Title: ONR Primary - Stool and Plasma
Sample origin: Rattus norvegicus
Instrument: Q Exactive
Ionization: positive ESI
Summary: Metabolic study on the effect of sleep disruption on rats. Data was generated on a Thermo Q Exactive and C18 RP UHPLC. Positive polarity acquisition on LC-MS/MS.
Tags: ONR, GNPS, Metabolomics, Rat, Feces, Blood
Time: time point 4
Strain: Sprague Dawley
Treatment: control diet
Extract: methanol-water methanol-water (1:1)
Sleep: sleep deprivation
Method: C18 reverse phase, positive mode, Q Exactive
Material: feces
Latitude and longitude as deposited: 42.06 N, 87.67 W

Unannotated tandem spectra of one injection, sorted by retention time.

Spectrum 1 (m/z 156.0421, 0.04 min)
strong (>30%): 72.938 113.964 131.974 156.042
medium (5-30%): 74.097 90.948 114.966 130.063
weak (<5%): 53.940 55.935 96.938 108.958 115.964 149.004

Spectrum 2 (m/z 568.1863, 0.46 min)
strong (>30%): 159.028 316.100
medium (5-30%): 89.990 172.801 226.068 244.080 275.073 284.912 288.786 317.104 379.697 395.771 502.092
weak (<5%): 63.045 75.972

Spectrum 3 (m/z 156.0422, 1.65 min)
strong (>30%): 72.938 113.964 131.974 156.042
medium (5-30%): 56.966 74.097 90.948 108.958 110.072 130.063 132.975
weak (<5%): 89.050 91.113

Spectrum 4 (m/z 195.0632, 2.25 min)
strong (>30%): 135.044
medium (5-30%): 56.966 58.066 116.969 123.092 124.096 136.048 181.174 195.062
weak (<5%): 144.076

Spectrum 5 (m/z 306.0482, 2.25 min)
strong (>30%): 306.048
medium (5-30%): 215.095 228.159 258.044 291.024
weak (<5%): 86.097 166.214 209.021 259.728 299.154

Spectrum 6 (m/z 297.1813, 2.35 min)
strong (>30%): 297.181
medium (5-30%): 110.072 111.055 120.081 160.051 248.790 279.211
weak (<5%): 69.091 84.081 160.966

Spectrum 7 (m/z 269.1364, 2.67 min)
strong (>30%): 247.026 269.135
medium (5-30%): 96.007 110.072 167.016 173.097 185.027 201.021 211.006 219.033 229.017
weak (<5%): 60.895

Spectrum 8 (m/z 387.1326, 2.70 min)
strong (>30%): 231.054 249.064
medium (5-30%): 213.043 387.132
weak (<5%): 70.066 72.081 86.097 187.063 205.075 232.058 254.070

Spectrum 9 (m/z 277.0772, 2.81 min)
strong (>30%): 277.077
medium (5-30%): 259.134 274.852

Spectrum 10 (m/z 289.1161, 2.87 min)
strong (>30%): 56.034 90.977 158.812 205.246 212.943 271.205

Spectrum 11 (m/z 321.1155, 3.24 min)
strong (>30%): 186.104 214.135 241.053 241.122 265.089 293.120 321.114
medium (5-30%): 124.076 162.068 173.096 182.226 182.893 187.075 196.096 199.112 213.127 215.141 242.129 261.158 267.173 279.104 285.125 294.124
weak (<5%): 107.050 113.880 244.055

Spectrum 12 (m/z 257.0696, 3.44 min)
strong (>30%): 140.068 213.080 257.070
medium (5-30%): 231.090 238.164 239.060
weak (<5%): 52.036 53.957 56.965

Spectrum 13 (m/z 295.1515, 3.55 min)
strong (>30%): 295.151
medium (5-30%): 53.034 81.070 93.070 107.086 119.086 131.086 160.017 160.803 171.116 181.101 197.133 242.773 277.139

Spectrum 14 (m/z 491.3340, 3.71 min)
strong (>30%): 491.336
medium (5-30%): 275.308 348.939

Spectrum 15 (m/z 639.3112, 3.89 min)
strong (>30%): 212.065 224.065 345.155 389.144 514.226
medium (5-30%): 61.917 62.961 64.928 65.037 111.974 119.122 140.068 283.258 306.332 337.151 345.117 387.993 449.976 470.241 639.314

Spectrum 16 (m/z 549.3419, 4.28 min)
strong (>30%): 299.175 300.183 301.191 549.339
medium (5-30%): 166.086 424.259 425.268 426.274
weak (<5%): 83.086 122.097 124.076 126.091 136.112 162.798 180.101 227.154 271.144 424.312

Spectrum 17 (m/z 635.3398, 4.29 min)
strong (>30%): 202.084 331.163
medium (5-30%): 140.068 148.073 204.063 206.079 327.167 332.167
weak (<5%): 104.858 149.000 282.987

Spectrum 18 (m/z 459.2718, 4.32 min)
strong (>30%): 459.268
medium (5-30%): 69.071 81.070 95.086 97.065 109.101 119.086 121.101 133.101 135.116 147.117 157.101 159.117 211.147 249.123 329.172 453.274

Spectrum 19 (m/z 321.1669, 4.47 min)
strong (>30%): 321.167
medium (5-30%): 72.094 81.070 83.086 91.055 126.091 130.929 157.101 175.194 180.101

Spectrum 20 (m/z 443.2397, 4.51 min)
strong (>30%): 55.055 59.039 59.056 59.068 69.071 81.070 85.065 93.070 95.086 106.916 107.086 109.102 121.102 131.086 133.101 135.117 139.028 141.926 145.101 159.116 163.147 173.133 175.111 219.226 339.237 399.910 425.224 425.308

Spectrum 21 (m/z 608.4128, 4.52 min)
strong (>30%): 140.068 180.102
medium (5-30%): 74.097 287.139 301.154 305.150
weak (<5%): 136.112 166.087 245.127 305.184

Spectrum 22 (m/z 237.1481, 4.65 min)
strong (>30%): 237.147
medium (5-30%): 58.040 81.070 91.055 93.070 95.086 107.086 109.102 118.043 121.065 123.081 135.081 135.118 159.117 173.132 177.127 181.086 191.142 195.138 201.128 209.153 219.138
weak (<5%): 50.031 57.922

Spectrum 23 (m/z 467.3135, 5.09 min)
strong (>30%): 55.967 59.011 92.918 100.108 120.983 212.839 230.095 403.000

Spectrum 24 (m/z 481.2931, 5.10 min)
strong (>30%): 481.292
medium (5-30%): 75.027 203.052
weak (<5%): 87.921 92.053 95.086 128.072 235.252 290.888 307.798 331.052 396.020 446.307 451.391 453.249 458.027

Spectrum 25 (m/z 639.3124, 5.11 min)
strong (>30%): 224.066 335.134
medium (5-30%): 211.058 212.065 313.152 315.168 337.150 347.133
weak (<5%): 59.041 71.054 95.903 131.833 167.961 180.101 210.051 415.283

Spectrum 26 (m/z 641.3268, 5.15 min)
strong (>30%): 212.066 224.066 337.149
medium (5-30%): 315.168 338.152 349.149
weak (<5%): 202.084 225.069 316.170 355.160 641.331

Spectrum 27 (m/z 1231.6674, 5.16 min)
strong (>30%): 349.143 367.154
medium (5-30%): 224.059 331.132 350.147 385.143 456.217 510.227
weak (<5%): 242.070 361.145 368.157 372.160 635.311

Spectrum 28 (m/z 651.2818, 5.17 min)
strong (>30%): 180.102 365.115
medium (5-30%): 62.992 91.880 117.916 140.068 347.104 359.103 472.190 527.493

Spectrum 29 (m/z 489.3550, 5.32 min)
strong (>30%): 69.943 86.097 132.102 447.242

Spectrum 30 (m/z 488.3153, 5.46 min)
strong (>30%): 488.315
weak (<5%): 96.906 133.101 134.129 180.048 408.418

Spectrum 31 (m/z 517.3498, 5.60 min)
strong (>30%): 517.343
medium (5-30%): 499.336
weak (<5%): 123.833 127.110 179.942 340.289 468.193

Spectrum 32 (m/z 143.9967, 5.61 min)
strong (>30%): 79.018 84.960 88.024 122.019
medium (5-30%): 56.966 97.008 102.971 120.981 121.966 134.012
weak (<5%): 60.958 62.930 70.013 97.029 116.002 120.024 120.965 128.062 138.991

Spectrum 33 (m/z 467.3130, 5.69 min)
strong (>30%): 467.315
medium (5-30%): 104.107 184.073
weak (<5%): 300.307 390.111

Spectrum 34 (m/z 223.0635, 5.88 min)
strong (>30%): 56.965 56.970 81.070 95.086 109.101 176.980 199.995 223.064

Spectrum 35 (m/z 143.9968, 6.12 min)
strong (>30%): 79.018 84.960 88.024 121.966 122.019
medium (5-30%): 55.055 56.965 62.930 70.013 97.008 102.970 120.981 134.013
weak (<5%): 63.965 74.077 83.095 90.020 97.102 103.956 116.001 116.971 120.024 120.965

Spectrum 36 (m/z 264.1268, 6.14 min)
strong (>30%): 241.111 259.122
medium (5-30%): 56.966 149.096 223.100 260.125
weak (<5%): 78.075 109.101

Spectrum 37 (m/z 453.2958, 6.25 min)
strong (>30%): 453.293
medium (5-30%): 128.032 366.262 435.280 450.959
weak (<5%): 119.918 195.859 245.027

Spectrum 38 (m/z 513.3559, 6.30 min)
strong (>30%): 513.359
medium (5-30%): 131.144 336.164 366.848 413.501 495.342

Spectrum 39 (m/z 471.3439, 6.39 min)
strong (>30%): 471.346
medium (5-30%): 86.959 106.032 107.086 160.117 300.170 341.306 354.931 419.896 442.246 453.302

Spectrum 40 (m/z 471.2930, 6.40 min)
strong (>30%): 471.293
weak (<5%): 67.055 89.006 95.086 107.120 124.125 149.096 188.228 195.893 220.157 327.076 468.115

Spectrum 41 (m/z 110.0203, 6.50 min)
strong (>30%): 87.005
medium (5-30%): 67.055 72.938 77.999 81.070 88.005 96.010 97.010
weak (<5%): 67.936 68.943 69.071 86.007 90.948

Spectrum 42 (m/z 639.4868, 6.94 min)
strong (>30%): 321.209 339.220 357.231
medium (5-30%): 340.224 358.236 375.243 380.245 639.482
weak (<5%): 55.014 82.035 91.056 138.892 158.070 177.009 449.316

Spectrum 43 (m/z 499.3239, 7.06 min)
strong (>30%): 499.324
weak (<5%): 85.066 162.847 496.957

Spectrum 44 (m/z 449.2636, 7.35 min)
strong (>30%): 299.195 449.263
weak (<5%): 66.907 279.967

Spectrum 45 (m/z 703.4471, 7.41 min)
strong (>30%): 70.066 229.155
medium (5-30%): 58.933 184.073 223.182 360.292
weak (<5%): 58.006

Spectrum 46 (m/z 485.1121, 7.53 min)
strong (>30%): 485.112
weak (<5%): 101.125 181.998 394.353 442.724 452.149 474.730

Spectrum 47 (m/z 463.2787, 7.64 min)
strong (>30%): 299.196 463.279
weak (<5%): 69.951 88.860 99.053 121.151 300.199 406.421

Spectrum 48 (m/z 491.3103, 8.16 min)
strong (>30%): 341.243 491.310
medium (5-30%): 141.073 171.002 177.947 253.898
weak (<5%): 61.035

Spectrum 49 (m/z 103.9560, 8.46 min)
strong (>30%): 58.066 62.930
weak (<5%): 59.970 60.082 73.095 81.096

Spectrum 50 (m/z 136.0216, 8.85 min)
strong (>30%): 136.022
medium (5-30%): 109.076
weak (<5%): 53.988 54.939 55.935 84.115 91.055 94.900 95.940 104.941 107.086

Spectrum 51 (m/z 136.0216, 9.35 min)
strong (>30%): 136.022
medium (5-30%): 135.067 135.092 136.062 136.076 136.087
weak (<5%): 135.116 136.111

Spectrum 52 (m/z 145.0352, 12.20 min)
strong (>30%): 122.019
medium (5-30%): 84.960 97.008 121.966
weak (<5%): 62.930 102.971 120.981 145.035
